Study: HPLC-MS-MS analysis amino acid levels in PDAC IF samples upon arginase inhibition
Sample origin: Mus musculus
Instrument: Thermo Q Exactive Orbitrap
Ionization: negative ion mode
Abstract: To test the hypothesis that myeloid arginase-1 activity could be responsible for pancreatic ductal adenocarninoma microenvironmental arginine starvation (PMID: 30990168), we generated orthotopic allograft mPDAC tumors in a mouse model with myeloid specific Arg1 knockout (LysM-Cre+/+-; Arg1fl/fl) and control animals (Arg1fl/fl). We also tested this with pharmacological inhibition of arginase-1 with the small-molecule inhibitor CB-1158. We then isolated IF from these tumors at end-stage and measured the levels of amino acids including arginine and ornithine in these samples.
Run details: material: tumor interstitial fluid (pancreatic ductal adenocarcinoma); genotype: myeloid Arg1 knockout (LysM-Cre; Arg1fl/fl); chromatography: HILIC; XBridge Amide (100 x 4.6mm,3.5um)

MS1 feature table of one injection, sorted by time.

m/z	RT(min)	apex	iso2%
175.0735	9.04	5.3e4	-
392.1566	9.04	4.7e4	-
121.0393	9.04	4.5e4	-
138.1037	9.04	4.2e4	-
175.0853	9.04	4.2e4	-
155.0464	9.04	4.1e4	-
274.1772	9.04	3.2e4	-
269.1370	9.04	3.0e4	-
83.0254	9.06	3.0e5	-
162.0765	9.06	2.8e5	-
227.0594	9.06	2.2e5	-
431.1413	9.06	2.1e5	-
155.0594	9.06	2.1e5	-
107.0390	9.06	2.1e5	-
168.0780	9.06	2.0e5	-
450.1590	9.06	1.8e5	-
137.0357	9.06	1.3e5	-
104.0316	9.06	1.1e5	-
473.1630	9.06	1.0e5	-
118.0803	9.06	8.4e4	-
255.0351	9.06	6.7e4	-
110.0464	9.06	6.3e4	-
179.3567	9.06	6.2e4	-
130.0806	9.06	6.1e4	-
157.0506	9.06	5.8e4	-
126.9051	9.06	5.7e4	-
104.0638	9.06	5.4e4	-
276.0787	9.06	5.1e4	-
171.0411	9.06	4.8e4	-
171.0664	9.06	4.6e4	-
178.8531	9.06	4.6e4	-
166.9839	9.06	4.2e4	-
126.0308	9.06	4.0e4	-
132.0667	9.06	3.9e4	-
487.1784	9.06	3.9e4	-
104.0066	9.06	3.8e4	-
446.1520	9.09	3.9e5	-
127.0013	9.09	2.6e5	-
242.0702	9.09	1.9e5	-
322.1039	9.09	1.3e5	-
496.1783	9.09	1.1e5	-
148.0615	9.09	6.9e4	-
274.0445	9.09	6.6e4	-
110.0723	9.09	4.7e4	-
274.1043	9.09	4.3e4	-
154.0103	9.09	4.1e4	-
323.0289	9.11	4.2e5	-
229.0231	9.11	3.4e5	-
272.0653	9.11	2.0e5	-
247.0337	9.11	1.6e5	-
210.0284	9.11	1.1e5	-
135.0315	9.11	1.0e5	-
387.1144	9.11	9.6e4	-
181.0719	9.11	9.0e4	-
326.1110	9.11	8.6e4	-
307.0928	9.11	6.2e4	-
263.0666	9.11	5.6e4	-
381.1427	9.11	5.2e4	-
197.0490	9.11	5.1e4	-
139.0512	9.11	4.8e4	-
299.9893	9.11	4.8e4	-
165.0226	9.11	4.7e4	-
190.0359	9.11	4.6e4	-
177.9679	9.11	4.5e4	-
208.0175	9.11	4.2e4	-
173.0955	9.11	4.1e4	-
215.0147	9.11	3.8e4	-
217.0119	9.11	3.8e4	-
94.0298	9.11	3.8e4	-
359.0857	9.11	3.7e4	-
206.0194	9.14	4.6e5	-
375.0595	9.14	4.5e5	-
229.0119	9.14	3.7e5	-
221.0666	9.14	3.4e5	-
261.0503	9.14	3.0e5	-
252.0392	9.14	2.9e5	-
221.0307	9.14	2.5e5	-
265.0749	9.14	2.3e5	-
281.0875	9.14	1.3e5	-
499.1075	9.14	1.3e5	-
268.9832	9.14	1.3e5	-
473.0365	9.14	1.1e5	-
439.0863	9.14	1.1e5	-
199.0016	9.14	1.1e5	-
195.0874	9.14	6.9e4	-
180.0378	9.14	6.7e4	-
196.9943	9.14	6.0e4	-
314.9801	9.14	6.0e4	-
263.0771	9.14	5.8e4	-
377.0573	9.14	5.7e4	-
327.0005	9.14	5.3e4	-
97.0293	9.14	5.1e4	-
397.9668	9.14	5.1e4	-
370.0428	9.14	4.9e4	-
350.0167	9.14	4.2e4	-
267.9632	9.14	3.9e4	-
231.0213	9.14	3.5e4	-
164.0118	9.16	1.0e5	-
360.9850	9.16	6.3e4	-
128.9595	9.16	6.1e4	-
319.0438	9.16	4.9e4	-
247.9845	9.16	4.5e4	-
417.0259	9.16	2.9e4	-
329.0305	9.18	4.9e5	-
156.9373	9.18	3.6e5	-
366.9865	9.18	2.5e5	-
97.9768	9.18	9.7e4	-
266.9678	9.18	9.3e4	-
364.9450	9.18	4.7e4	-
475.0345	9.18	3.5e4	-
134.9436	9.21	4.0e5	-
310.9345	9.21	2.5e5	-
186.0174	9.21	2.2e5	-
172.0019	9.21	2.0e5	-
156.9802	9.21	1.7e5	-
464.9633	9.21	1.1e5	-
300.0492	9.21	1.0e5	-
330.8981	9.21	9.0e4	-
228.0644	9.21	7.9e4	-
326.9892	9.21	7.7e4	-
268.9471	9.21	5.7e4	-
216.0280	9.21	5.2e4	-
366.9608	9.21	5.0e4	-
212.0331	9.21	4.8e4	-
381.2420	9.21	4.0e4	-
332.8677	9.21	3.8e4	-
194.9370	9.23	1.8e5	-
330.8704	9.23	1.6e5	-
172.9858	9.23	1.0e5	-
426.8779	9.23	9.7e4	-
139.9759	9.23	9.1e4	-
428.8473	9.23	8.7e4	-
382.9561	9.23	8.0e4	-
232.8930	9.23	7.9e4	-
143.9706	9.23	6.9e4	-
438.9048	9.23	5.1e4	-
201.0170	9.23	4.9e4	-
292.9144	9.23	4.6e4	-
118.9308	9.23	4.4e4	-
428.8751	9.23	4.4e4	-
404.9167	9.23	3.3e4	-
190.0243	9.23	2.6e4	-
338.9297	9.26	3.8e5	-
240.9521	9.26	2.5e5	-
436.9071	9.26	1.9e5	-
408.9115	9.26	1.8e5	-
328.9007	9.26	1.6e5	-
356.9411	9.26	1.1e5	-
284.9785	9.26	9.6e4	-
452.9017	9.26	9.4e4	-
454.9184	9.26	8.6e4	-
340.9274	9.26	8.4e4	-
230.9236	9.26	7.0e4	-
60.0198	9.26	6.8e4	-
158.9701	9.26	4.7e4	-
98.9558	9.26	4.6e4	-
189.0516	9.26	4.3e4	-
354.9253	9.26	3.6e4	-
333.0593	9.28	5.0e5	-
157.1974	9.28	2.6e5	-
156.7834	9.28	2.5e5	-
392.9375	9.28	2.0e5	-
156.5781	9.28	1.2e5	-
275.0884	9.28	9.8e4	-
431.0367	9.28	7.5e4	-
156.0794	9.28	7.5e4	-
157.9102	9.28	7.4e4	-
490.9148	9.28	5.4e4	-
202.9388	9.28	4.9e4	-
264.1087	9.28	4.6e4	-
258.9638	9.28	4.0e4	-
78.9593	9.28	3.7e4	-
313.0442	9.28	2.6e4	-
157.0014	9.30	2.4e5	-
156.9679	9.30	1.9e5	-
314.8960	9.30	5.3e4	-
322.9555	9.33	5.0e5	-
420.9329	9.33	2.4e5	-
294.9605	9.33	2.3e5	-
157.0138	9.33	2.1e5	-
186.0383	9.33	1.3e5	-
324.9534	9.33	9.8e4	-
307.1146	9.33	7.9e4	-
314.9242	9.33	7.4e4	-
92.0255	9.33	5.1e4	-
224.9782	9.35	4.4e5	-
296.9526	9.35	2.6e5	-
376.9637	9.35	2.3e5	-
312.9265	9.35	1.6e5	-
394.9295	9.35	1.5e5	-
245.0764	9.35	8.7e4	-
474.9407	9.35	7.9e4	-
214.9497	9.35	5.5e4	-
404.9589	9.38	4.0e5	-
278.9864	9.38	3.0e5	-
89.0277	9.38	2.7e5	-
486.9618	9.38	2.5e5	-
269.0043	9.38	2.3e5	-
156.0278	9.38	1.8e5	-
458.9662	9.38	1.4e5	-
